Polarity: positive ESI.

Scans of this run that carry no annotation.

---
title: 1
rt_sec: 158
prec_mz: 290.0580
peak_list:
  105.0372: 198
  132.0493: 104
  133.0351: 120
  189.0056: 131
  199.0275: 166
  210.0603: 189
  216.0187: 999
  217.0214: 136
  227.0208: 144
  244.0498: 234

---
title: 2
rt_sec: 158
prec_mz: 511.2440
peak_list:
  93.0765: 55
  153.0721: 54
  158.1156: 57
  180.0937: 61
  217.1270: 70
  363.1993: 172
  364.2045: 50
  407.2286: 999
  408.2390: 247
  409.2291: 73

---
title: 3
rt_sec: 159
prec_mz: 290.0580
peak_list:
  105.0376: 201
  160.0447: 98
  171.0327: 131
  189.0066: 182
  199.0319: 112
  210.0650: 203
  211.0703: 209
  216.0182: 999
  217.0188: 106
  244.0516: 202

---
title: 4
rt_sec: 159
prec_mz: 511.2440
peak_list:
  91.0547: 163
  130.0900: 61
  147.0397: 78
  167.0960: 66
  213.1063: 57
  217.1275: 183
  363.1990: 177
  365.1810: 77
  407.2327: 999
  408.2278: 263

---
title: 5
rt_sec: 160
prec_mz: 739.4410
peak_list:
  70.0677: 465
  84.0484: 716
  86.0980: 201
  102.0597: 770
  115.0914: 999
  319.1894: 209
  508.2933: 274
  545.3580: 311
  614.0925: 197
  721.9509: 225

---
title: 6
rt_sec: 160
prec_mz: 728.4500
peak_list:
  70.0696: 258
  84.0493: 388
  86.0999: 350
  102.0591: 396
  115.0917: 999
  198.1316: 337
  214.1592: 165
  226.1253: 867
  231.1040: 181
  570.3494: 173

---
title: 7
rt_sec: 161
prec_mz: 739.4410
peak_list:
  70.0652: 209
  84.0493: 726
  86.1005: 201
  102.0590: 614
  115.0907: 999
  196.1505: 231
  226.1266: 157
  319.1810: 120
  722.4227: 156
  737.3811: 171

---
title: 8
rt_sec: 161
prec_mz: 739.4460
peak_list:
  70.0674: 552
  84.0491: 583
  86.1017: 444
  102.0606: 745
  115.0909: 999
  226.1230: 283
  319.1837: 185
  545.3595: 294
  609.3480: 190
  730.9396: 192

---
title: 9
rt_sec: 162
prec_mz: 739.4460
peak_list:
  70.0698: 313
  73.0819: 466
  84.0489: 444
  102.0574: 999
  115.0902: 875
  226.1262: 474
  226.1559: 229
  251.2476: 242
  432.2592: 234
  532.2927: 257

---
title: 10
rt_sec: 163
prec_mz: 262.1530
peak_list:
  146.1017: 39
  186.0965: 160
  187.1038: 174
  202.1308: 51
  203.1370: 175
  205.0804: 44
  232.1025: 100
  246.1207: 999
  247.1265: 322
  262.1510: 244

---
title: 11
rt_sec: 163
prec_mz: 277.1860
peak_list:
  91.0592: 106
  132.9091: 134
  133.9160: 209
  149.9116: 116
  150.9185: 115
  179.1130: 999
  180.1160: 112
  219.1432: 114
  235.1759: 751
  236.1783: 188

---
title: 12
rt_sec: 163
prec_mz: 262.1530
peak_list:
  186.0975: 139
  187.1047: 201
  188.1124: 39
  202.1303: 48
  203.1366: 177
  205.0802: 42
  232.1051: 143
  246.1206: 999
  247.1252: 325
  262.1523: 275

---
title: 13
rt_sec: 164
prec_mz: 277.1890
peak_list:
  123.0487: 110
  129.0725: 84
  132.9094: 105
  133.9149: 116
  179.1125: 880
  180.1151: 110
  217.1656: 107
  219.1428: 110
  235.1760: 999
  236.1792: 133

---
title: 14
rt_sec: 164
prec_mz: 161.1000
peak_list:
  77.0427: 401
  91.0583: 490
  103.0591: 556
  105.0744: 639
  115.0585: 443
  117.0743: 338
  121.0695: 492
  128.0647: 319
  131.0541: 999
  145.0698: 665

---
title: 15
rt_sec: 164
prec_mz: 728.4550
peak_list:
  70.0691: 224
  84.0485: 350
  86.0996: 195
  102.0589: 446
  115.0909: 999
  198.1317: 306
  226.1268: 706
  231.1079: 173
  260.1502: 234
  339.2122: 269

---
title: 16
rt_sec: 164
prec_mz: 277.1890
peak_list:
  123.0494: 113
  131.0894: 89
  133.9173: 92
  163.0806: 76
  179.1130: 999
  180.1148: 81
  217.1654: 106
  219.1451: 130
  235.1770: 979
  236.1775: 159

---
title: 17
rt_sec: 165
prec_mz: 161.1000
peak_list:
  77.0423: 414
  91.0580: 303
  103.0581: 426
  105.0739: 409
  115.0593: 483
  121.0689: 422
  128.0668: 336
  131.0541: 999
  145.0704: 550
  146.0765: 460

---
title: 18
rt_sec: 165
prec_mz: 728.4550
peak_list:
  70.0693: 257
  86.1010: 325
  102.0603: 340
  115.0915: 931
  136.0791: 376
  198.1225: 412
  226.1262: 999
  233.1524: 226
  339.2181: 247
  362.2579: 228

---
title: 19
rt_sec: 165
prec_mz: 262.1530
peak_list:
  146.1011: 41
  186.0972: 137
  187.1046: 152
  188.1085: 47
  202.1344: 33
  203.1366: 163
  232.1047: 141
  246.1207: 999
  247.1263: 350
  262.1522: 267

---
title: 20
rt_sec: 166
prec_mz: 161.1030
peak_list:
  91.0584: 443
  103.0588: 491
  105.0738: 515
  115.0592: 407
  117.0736: 309
  121.0695: 556
  127.0601: 324
  131.0540: 999
  145.0697: 573
  146.0777: 428

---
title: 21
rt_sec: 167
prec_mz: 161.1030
peak_list:
  77.0427: 470
  91.0571: 524
  103.0584: 461
  105.0750: 566
  115.0581: 400
  117.0744: 421
  121.0687: 544
  131.0547: 999
  145.0700: 532
  146.0772: 479

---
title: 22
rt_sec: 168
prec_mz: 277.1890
peak_list:
  132.9079: 197
  133.9176: 300
  149.9124: 245
  150.9181: 191
  151.9226: 100
  179.1123: 950
  180.1187: 107
  217.1679: 159
  219.1452: 229
  235.1762: 999

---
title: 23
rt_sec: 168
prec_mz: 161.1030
peak_list:
  77.0421: 357
  91.0571: 475
  103.0603: 466
  105.0735: 610
  115.0578: 340
  121.0700: 792
  127.0596: 470
  131.0546: 999
  145.0694: 560
  146.0777: 615

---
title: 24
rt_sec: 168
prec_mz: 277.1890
peak_list:
  132.9081: 527
  133.9167: 569
  134.9114: 117
  135.9153: 105
  149.9114: 500
  150.9182: 194
  167.9243: 284
  179.1118: 982
  235.1788: 999
  236.1773: 131

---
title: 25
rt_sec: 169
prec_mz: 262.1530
peak_list:
  172.0828: 87
  186.0962: 164
  187.1074: 188
  202.1284: 77
  203.1374: 158
  205.0777: 89
  232.1014: 127
  246.1206: 999
  247.1298: 395
  262.1522: 317

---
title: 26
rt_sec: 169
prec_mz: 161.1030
peak_list:
  77.0413: 317
  91.0588: 511
  103.0597: 604
  105.0735: 614
  115.0587: 591
  121.0698: 616
  128.0674: 466
  131.0535: 999
  145.0733: 433
  146.0765: 455

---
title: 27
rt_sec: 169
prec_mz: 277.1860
peak_list:
  132.9080: 460
  133.9156: 999
  149.9115: 364
  150.9201: 362
  151.9256: 201
  167.9247: 251
  179.1148: 565
  198.9359: 130
  218.9286: 129
  235.1727: 305

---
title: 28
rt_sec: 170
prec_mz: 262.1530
peak_list:
  133.9228: 144
  146.1028: 152
  155.9003: 109
  187.1044: 106
  202.1203: 94
  203.1366: 150
  232.1056: 172
  246.1211: 999
  247.1262: 487
  262.1535: 266

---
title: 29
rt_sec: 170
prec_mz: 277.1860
peak_list:
  132.9088: 999
  133.9176: 992
  149.9129: 649
  150.9199: 376
  151.9276: 391
  152.9174: 176
  179.1121: 388
  198.9402: 190
  235.1758: 455
  236.1811: 140

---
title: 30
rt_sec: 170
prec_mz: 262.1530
peak_list:
  91.0588: 121
  107.0532: 154
  128.0613: 156
  146.0680: 118
  160.1219: 118
  187.1086: 249
  246.1226: 999
  247.1254: 376
  248.1313: 127
  262.1563: 516

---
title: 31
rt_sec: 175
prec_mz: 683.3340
peak_list:
  95.0853: 20
  194.0506: 22
  255.1140: 22
  258.2071: 54
  370.8469: 21
  468.5118: 23
  471.0254: 29
  576.3098: 20
  608.2612: 53
  683.3390: 999

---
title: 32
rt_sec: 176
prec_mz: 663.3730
peak_list:
  108.0571: 18
  135.0839: 58
  163.0875: 16
  201.0787: 19
  265.2027: 17
  347.1135: 16
  365.1117: 105
  421.1377: 34
  501.3115: 54
  663.3725: 999

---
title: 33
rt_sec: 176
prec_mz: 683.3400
peak_list:
  97.0886: 32
  137.0846: 24
  225.1376: 23
  251.1821: 45
  339.2237: 32
  397.0569: 59
  522.0692: 67
  593.2701: 51
  608.4326: 37
  683.3392: 999

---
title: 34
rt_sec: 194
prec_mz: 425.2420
peak_list:
  137.0636: 202
  205.0940: 127
  231.1453: 133
  235.0217: 141
  259.1023: 480
  300.1712: 133
  321.0669: 121
  348.8441: 330
  407.2590: 245
  425.2423: 999

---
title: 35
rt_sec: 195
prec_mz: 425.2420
peak_list:
  120.0499: 99
  175.0911: 201
  207.0572: 94
  217.1337: 165
  259.1042: 904
  259.1304: 339
  259.2032: 151
  312.2498: 123
  345.8231: 94
  425.2415: 999

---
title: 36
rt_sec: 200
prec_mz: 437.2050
peak_list:
  71.0897: 30
  81.0745: 16
  155.0146: 19
  171.0865: 25
  268.2680: 98
  299.2672: 108
  303.1346: 35
  317.2713: 26
  377.1635: 28
  437.2076: 999

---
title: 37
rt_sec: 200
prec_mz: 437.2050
peak_list:
  69.0717: 23
  95.0910: 24
  123.1238: 22
  213.0102: 38
  219.1877: 23
  268.2707: 65
  299.2675: 200
  303.1272: 23
  315.8545: 18
  437.2059: 999

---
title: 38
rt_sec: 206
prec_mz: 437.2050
peak_list:
  135.0851: 121
  146.1052: 64
  234.1327: 107
  243.1048: 132
  268.2758: 210
  289.2376: 72
  315.2781: 66
  317.2679: 70
  396.8429: 72
  437.2050: 999

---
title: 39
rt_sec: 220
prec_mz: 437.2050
peak_list:
  84.0459: 47
  198.0584: 112
  214.0973: 45
  224.0525: 56
  288.1484: 57
  303.1298: 121
  335.0386: 44
  345.8349: 42
  419.2204: 145
  437.2055: 999

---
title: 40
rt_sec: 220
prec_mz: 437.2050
peak_list:
  86.0972: 94
  88.0252: 67
  172.0839: 52
  184.0926: 66
  204.0791: 56
  278.0685: 58
  303.1427: 129
  313.0841: 54
  419.3106: 112
  437.2076: 999

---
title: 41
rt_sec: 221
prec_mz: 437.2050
peak_list:
  121.0784: 44
  150.1268: 49
  179.2327: 73
  221.1186: 55
  230.1017: 118
  246.1435: 47
  302.1404: 46
  317.8301: 79
  396.8745: 44
  437.2029: 999

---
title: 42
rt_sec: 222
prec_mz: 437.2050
peak_list:
  127.1337: 47
  133.0957: 39
  135.1174: 39
  136.0665: 67
  181.0925: 41
  215.1293: 73
  216.0404: 36
  301.9125: 37
  343.1806: 47
  437.1993: 999

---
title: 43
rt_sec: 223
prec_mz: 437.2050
peak_list:
  123.0535: 75
  142.0902: 80
  177.1160: 59
  188.0727: 53
  203.0918: 114
  205.1179: 80
  227.0755: 104
  230.1024: 160
  248.1226: 76
  437.2051: 999

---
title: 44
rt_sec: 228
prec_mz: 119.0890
peak_list:
  65.0430: 317
  77.0426: 860
  78.0475: 461
  79.0625: 97
  91.0603: 512
  103.0588: 999
  104.0646: 182
  115.0585: 171
  115.1340: 97
  117.0694: 244

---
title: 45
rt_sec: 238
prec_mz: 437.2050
peak_list:
  245.9772: 45
  291.2512: 53
  304.9857: 48
  317.2774: 119
  321.0339: 75
  328.8272: 42
  345.8403: 42
  400.0331: 46
  421.3027: 39
  437.2053: 999

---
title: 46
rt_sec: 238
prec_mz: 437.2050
peak_list:
  97.9683: 50
  119.0923: 52
  137.1105: 79
  240.9349: 56
  296.8112: 58
  308.2982: 141
  318.2721: 97
  321.2084: 67
  396.8600: 52
  437.2054: 999

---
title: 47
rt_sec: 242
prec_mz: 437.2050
peak_list:
  93.0731: 102
  150.1254: 75
  166.0723: 95
  188.1232: 120
  254.1153: 309
  302.1106: 127
  306.7408: 87
  315.8317: 125
  334.8718: 85
  437.2097: 999

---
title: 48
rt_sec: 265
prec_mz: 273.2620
peak_list:
  130.9125: 233
  131.9273: 157
  146.0659: 164
  156.0460: 151
  165.9271: 112
  193.9310: 151
  198.9498: 148
  212.2417: 548
  230.2571: 999
  255.2491: 385

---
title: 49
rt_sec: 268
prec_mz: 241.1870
peak_list:
  74.0655: 81
  81.0767: 111
  88.0797: 999
  95.0869: 126
  102.0983: 219
  108.0524: 81
  116.1110: 88
  121.0496: 66
  163.1590: 97
  200.2125: 301

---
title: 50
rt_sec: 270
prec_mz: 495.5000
peak_list:
  112.0823: 11
  138.0959: 8
  184.0866: 12
  212.2461: 44
  266.2557: 105
  267.2610: 12
  268.2630: 9
  284.2686: 14
  327.3093: 10
  495.5005: 999

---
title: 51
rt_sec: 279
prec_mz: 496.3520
peak_list:
  81.0716: 45
  86.1000: 334
  104.1108: 539
  120.9718: 73
  125.0060: 290
  166.0620: 157
  184.0797: 999
  185.0867: 64
  220.2146: 44
  266.2593: 73

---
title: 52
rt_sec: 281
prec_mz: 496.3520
peak_list:
  60.0866: 61
  86.0998: 328
  104.1105: 607
  125.0032: 147
  137.0068: 55
  166.0676: 51
  184.0797: 999
  185.0889: 80
  252.0841: 50
  266.2562: 72

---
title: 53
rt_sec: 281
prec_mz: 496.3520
peak_list:
  86.1010: 347
  95.0902: 63
  98.9899: 39
  104.1117: 388
  125.0048: 303
  184.0787: 999
  185.0784: 121
  266.2559: 94
  279.2018: 37
  313.2761: 59

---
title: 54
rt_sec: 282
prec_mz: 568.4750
peak_list:
  81.0746: 59
  102.0964: 340
  103.0999: 43
  109.1036: 46
  123.1196: 84
  124.1202: 50
  311.3042: 999
  312.3053: 134
  368.3614: 603
  369.3635: 131

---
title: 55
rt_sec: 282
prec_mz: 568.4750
peak_list:
  81.0737: 95
  95.0916: 42
  102.0967: 378
  123.1199: 155
  128.1064: 76
  311.3040: 999
  312.3098: 177
  368.3624: 670
  369.3656: 115
  568.4734: 76

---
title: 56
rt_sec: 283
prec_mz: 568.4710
peak_list:
  81.0743: 100
  102.0966: 340
  123.1130: 56
  123.1276: 37
  125.1028: 43
  311.3064: 999
  312.3076: 85
  368.3648: 430
  369.3631: 177
  467.7659: 50

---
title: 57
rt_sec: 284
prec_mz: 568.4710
peak_list:
  67.0607: 152
  84.0833: 92
  102.0978: 155
  123.1225: 159
  202.1208: 65
  311.3025: 999
  312.3052: 91
  368.3632: 766
  369.3507: 63
  369.3692: 171

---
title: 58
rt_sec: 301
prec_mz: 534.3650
peak_list:
  137.0727: 394
  152.1032: 40
  290.1193: 86
  308.1305: 174
  392.2898: 42
  420.2965: 62
  455.9936: 43
  474.8237: 66
  476.8219: 46
  534.3651: 999

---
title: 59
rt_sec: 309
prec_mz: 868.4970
peak_list:
  115.0899: 95
  526.2357: 115
  677.4219: 170
  797.4583: 209
  797.9573: 102
  825.9637: 100
  846.0065: 160
  846.4846: 145
  854.4984: 184
  868.4991: 999

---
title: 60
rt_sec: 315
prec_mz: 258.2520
peak_list:
  72.0489: 999
  136.9377: 160
  176.9395: 70
  187.0292: 72
  212.2430: 174
  216.9460: 75
  230.2543: 811
  231.2640: 108
  240.2335: 310
  241.2439: 118
